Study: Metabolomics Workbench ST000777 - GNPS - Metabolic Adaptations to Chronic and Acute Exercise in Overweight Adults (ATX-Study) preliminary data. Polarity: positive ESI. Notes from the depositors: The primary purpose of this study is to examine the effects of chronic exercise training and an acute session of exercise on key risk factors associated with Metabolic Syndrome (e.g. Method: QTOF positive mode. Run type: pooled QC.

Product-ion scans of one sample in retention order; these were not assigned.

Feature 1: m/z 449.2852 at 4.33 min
strong (>30%): 59.0627 350.3445 449.2908
medium (5-30%): 59.0743 238.9491

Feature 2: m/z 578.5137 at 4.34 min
strong (>30%): 543.4752 561.4918 578.5222
medium (5-30%): 479.3737 509.2363 525.4700 560.4708 561.4509
weak (<5%): 123.1161 245.2331 263.2432 279.2343 280.2365 289.2050 463.3855 509.2215

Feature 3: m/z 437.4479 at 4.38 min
strong (>30%): 149.0242 150.0281 256.9676 392.2760 392.2981 437.4420
medium (5-30%): 88.1107 88.1160 100.1142 251.1421 277.1732 317.1802 377.2058
weak (<5%): 168.0332

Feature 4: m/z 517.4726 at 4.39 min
strong (>30%): 517.4748
medium (5-30%): 360.2181 444.3836 472.3196
weak (<5%): 165.0932 233.1896 278.2163 322.2427 413.2574 444.3938 472.3476

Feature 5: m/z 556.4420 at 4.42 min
strong (>30%): 556.4385
medium (5-30%): 133.0857 177.1132 371.2346 539.4138
weak (<5%): 371.2154

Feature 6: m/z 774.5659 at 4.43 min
strong (>30%): 756.5557 774.5606
medium (5-30%): 184.0723

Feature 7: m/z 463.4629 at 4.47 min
strong (>30%): 463.4633
medium (5-30%): 180.0047 390.3711 428.2516 445.3775
weak (<5%): 81.0730 88.1078 88.1155 100.1163 123.1164 362.2278 364.3571 390.3897 428.2621 445.3671 445.4132 446.1248

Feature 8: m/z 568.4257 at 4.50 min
strong (>30%): 568.4246
medium (5-30%): 160.1162 399.3325 399.3711 476.3552 476.3771
weak (<5%): 119.0873 156.0921 219.1700 221.1238 309.2184 508.2904

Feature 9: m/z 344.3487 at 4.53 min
strong (>30%): 327.0128 327.0805 344.3496
medium (5-30%): 98.9846 174.9935 215.0246 251.0044 327.1998
weak (<5%): 77.0409 152.0589 153.0686 229.1057 233.0431 239.1438 251.0538

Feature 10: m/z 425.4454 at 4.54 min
strong (>30%): 88.1139 240.1598
medium (5-30%): 88.0746 239.1481 260.9997

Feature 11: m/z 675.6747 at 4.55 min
strong (>30%): 184.0740 185.0789 338.3492
medium (5-30%): 186.0795
weak (<5%): 303.3008

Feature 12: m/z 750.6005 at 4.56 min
strong (>30%): 413.2648

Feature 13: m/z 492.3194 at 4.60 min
strong (>30%): 102.1286
medium (5-30%): 418.3672 475.2768
weak (<5%): 100.1157 123.1166 251.0494

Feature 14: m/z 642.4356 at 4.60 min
strong (>30%): 385.2949 487.3506 505.3503 625.4062 642.4370
medium (5-30%): 105.0705 239.2340 519.3176
weak (<5%): 487.3137 625.4628

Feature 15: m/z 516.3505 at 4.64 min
strong (>30%): 516.3571
medium (5-30%): 359.2127 471.3356
weak (<5%): 73.0312 123.1170 133.0814 165.0943 233.1983 443.3685

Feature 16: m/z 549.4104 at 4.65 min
strong (>30%): 317.1066 489.2542 549.4133
medium (5-30%): 169.0935 204.9844 273.1299 377.1320 469.3520

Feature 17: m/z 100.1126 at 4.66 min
strong (>30%): 55.0569 83.0866 100.1147
weak (<5%): 53.0385 58.0693

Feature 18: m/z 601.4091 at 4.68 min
strong (>30%): 601.4072
medium (5-30%): 481.2124
weak (<5%): 406.3657

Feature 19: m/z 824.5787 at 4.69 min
strong (>30%): 806.5701 824.5757
medium (5-30%): 184.0730
weak (<5%): 805.5555

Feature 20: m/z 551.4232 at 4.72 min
strong (>30%): 551.4224
medium (5-30%): 221.1374 305.1357 491.2404
weak (<5%): 175.1491 223.1474

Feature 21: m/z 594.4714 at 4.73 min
strong (>30%): 397.3833 594.4627
medium (5-30%): 184.0768

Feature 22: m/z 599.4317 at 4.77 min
strong (>30%): 599.4310
medium (5-30%): 413.2672
weak (<5%): 503.4472

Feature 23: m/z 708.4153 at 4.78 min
strong (>30%): 708.4104
medium (5-30%): 88.1125 318.3183 646.2894 648.2518

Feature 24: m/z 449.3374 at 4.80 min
strong (>30%): 59.0622 449.3401
weak (<5%): 344.9900

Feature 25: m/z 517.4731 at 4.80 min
strong (>30%): 517.4734
medium (5-30%): 444.3859
weak (<5%): 123.1173 413.2744 457.2909

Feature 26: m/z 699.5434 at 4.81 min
strong (>30%): 184.0725 699.5401
medium (5-30%): 579.5475
weak (<5%): 601.5062 681.5320

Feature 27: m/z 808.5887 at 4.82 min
strong (>30%): 790.5648 808.5882
medium (5-30%): 184.0778 625.5242

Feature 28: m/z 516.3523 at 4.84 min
strong (>30%): 516.3541
medium (5-30%): 177.1129

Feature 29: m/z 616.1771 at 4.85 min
strong (>30%): 616.1777
medium (5-30%): 557.1592 557.1845

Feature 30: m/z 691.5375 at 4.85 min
strong (>30%): 184.0730 691.5352
weak (<5%): 124.9989

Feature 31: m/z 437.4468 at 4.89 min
strong (>30%): 88.1117 149.0227 150.0294 256.9686 392.2856 437.4404
medium (5-30%): 167.0364 261.1513 280.1709 420.3215
weak (<5%): 59.0612 113.1341 184.0785 279.1727 354.2092 402.2122 420.3099

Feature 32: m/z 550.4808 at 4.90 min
strong (>30%): 88.1133 490.2534 550.4846
medium (5-30%): 132.1343 160.9903 165.0894 317.1052 318.1130 377.1357 378.1272 463.1455 463.3217 490.2917 508.2872
weak (<5%): 102.1256 207.0383 221.0890 489.2506

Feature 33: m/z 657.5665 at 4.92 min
strong (>30%): 558.4590
medium (5-30%): 100.1110

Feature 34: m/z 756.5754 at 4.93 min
strong (>30%): 545.5042 756.5663
medium (5-30%): 184.0756 189.1600 339.3088 738.4746 739.4894
weak (<5%): 111.1158 121.1018 132.1352 184.0622 191.1774 365.1541 367.3474 435.4008

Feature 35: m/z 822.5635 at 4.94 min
strong (>30%): 804.5612 822.5615
medium (5-30%): 184.0722
weak (<5%): 639.4792 639.5016 709.9094 759.4348 762.4619 762.5048 763.4734 763.5021

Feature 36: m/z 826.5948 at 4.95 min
strong (>30%): 549.4863 808.5826 826.5911
medium (5-30%): 184.0727 809.5153
weak (<5%): 436.3429 807.5606 809.5633

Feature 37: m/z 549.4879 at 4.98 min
strong (>30%): 489.2525
medium (5-30%): 169.0912 204.9806 317.1094 335.1083 377.1340 549.4908
weak (<5%): 159.1125 317.1002 317.1304 490.2595

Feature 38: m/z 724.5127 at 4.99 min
strong (>30%): 724.5098
medium (5-30%): 105.0717 665.4405

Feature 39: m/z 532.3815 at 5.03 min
strong (>30%): 515.3741 532.3831
medium (5-30%): 100.1132 403.2274 515.3584

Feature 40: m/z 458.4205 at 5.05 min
strong (>30%): 458.4244
medium (5-30%): 132.1395 398.2463 409.3498

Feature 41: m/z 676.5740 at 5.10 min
strong (>30%): 184.0738
medium (5-30%): 185.0770
weak (<5%): 124.9995 658.5414

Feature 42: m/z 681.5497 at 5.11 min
strong (>30%): 622.4832 681.5543
medium (5-30%): 498.4839
weak (<5%): 468.4814 474.4619

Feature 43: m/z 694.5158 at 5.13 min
strong (>30%): 579.5361 694.5260
medium (5-30%): 492.4751 654.4134 664.9843
weak (<5%): 280.2688 474.4685 492.4874 579.5797 628.4185

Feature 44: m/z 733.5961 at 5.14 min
strong (>30%): 675.5459
medium (5-30%): 184.0734 733.5955

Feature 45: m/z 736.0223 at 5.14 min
strong (>30%): 677.5548
medium (5-30%): 184.0747 514.4517 515.4645 552.4844 638.4675 697.5165 697.5538 706.0036 736.0156 736.0325
weak (<5%): 162.9491 624.4126 705.5042

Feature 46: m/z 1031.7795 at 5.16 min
strong (>30%): 1031.7866
medium (5-30%): 697.5196 699.5216
weak (<5%): 517.4606 694.5182 697.5594 698.5178 698.5569

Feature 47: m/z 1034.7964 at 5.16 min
strong (>30%): 697.5252 1034.7899
medium (5-30%): 515.4687 638.4664 698.5251
weak (<5%): 514.4550

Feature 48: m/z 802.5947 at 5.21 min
strong (>30%): 784.5854 802.5975
medium (5-30%): 184.0735

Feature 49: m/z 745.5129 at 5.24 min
strong (>30%): 713.4945
medium (5-30%): 642.4159
weak (<5%): 449.2065 642.4591

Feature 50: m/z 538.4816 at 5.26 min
strong (>30%): 538.4824
medium (5-30%): 223.0622

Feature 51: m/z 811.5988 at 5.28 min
strong (>30%): 811.6044
medium (5-30%): 184.0719 185.0748 540.4790 723.5523 753.5225 793.5464 793.5916 793.6078
weak (<5%): 184.0922 421.2305 626.5095 723.5228 726.5480 793.6205

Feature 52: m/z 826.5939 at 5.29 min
strong (>30%): 808.5862 826.5982
medium (5-30%): 184.0729
weak (<5%): 725.5573

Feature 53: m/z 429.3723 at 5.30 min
strong (>30%): 165.0883 165.0959
medium (5-30%): 73.0283

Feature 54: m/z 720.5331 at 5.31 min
strong (>30%): 720.5364
medium (5-30%): 313.1512 346.0107 500.4821 518.4963 690.9993
weak (<5%): 86.0965 184.0737 203.0490 280.2631 391.2897 500.4623 500.4941 691.0329

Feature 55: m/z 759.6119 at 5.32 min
strong (>30%): 184.0732 701.5625
weak (<5%): 683.5573

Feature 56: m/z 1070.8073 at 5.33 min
strong (>30%): 1070.8103
weak (<5%): 723.5411 1053.5922

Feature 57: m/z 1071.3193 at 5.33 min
strong (>30%): 1071.3140
medium (5-30%): 721.0376
weak (<5%): 518.5129 720.5242 812.5887 863.4974

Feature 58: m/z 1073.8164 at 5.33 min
strong (>30%): 723.5480 1073.8165
medium (5-30%): 540.4757 664.4699 724.5507

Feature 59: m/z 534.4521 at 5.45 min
strong (>30%): 88.1143 439.1269 534.4451
medium (5-30%): 88.1255

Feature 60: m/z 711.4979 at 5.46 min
strong (>30%): 528.4771 652.4684
weak (<5%): 146.9824 488.4802 709.2760

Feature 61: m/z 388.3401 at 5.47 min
strong (>30%): 267.2698 284.3002 371.2268
medium (5-30%): 57.0735 89.0628 101.0601 109.1015 241.1806 259.1814 284.2853 284.3208 328.0799 371.3223 388.3411
weak (<5%): 129.0572 133.0790 133.0895

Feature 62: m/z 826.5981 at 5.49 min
strong (>30%): 184.0735 643.4726 767.4637 808.5883
medium (5-30%): 621.4835

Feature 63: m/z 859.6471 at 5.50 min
strong (>30%): 413.2670 859.6488
medium (5-30%): 283.0167 469.3379 469.3600 625.5139 799.4822 800.5206
weak (<5%): 711.5526 711.5742 774.5303 799.5525
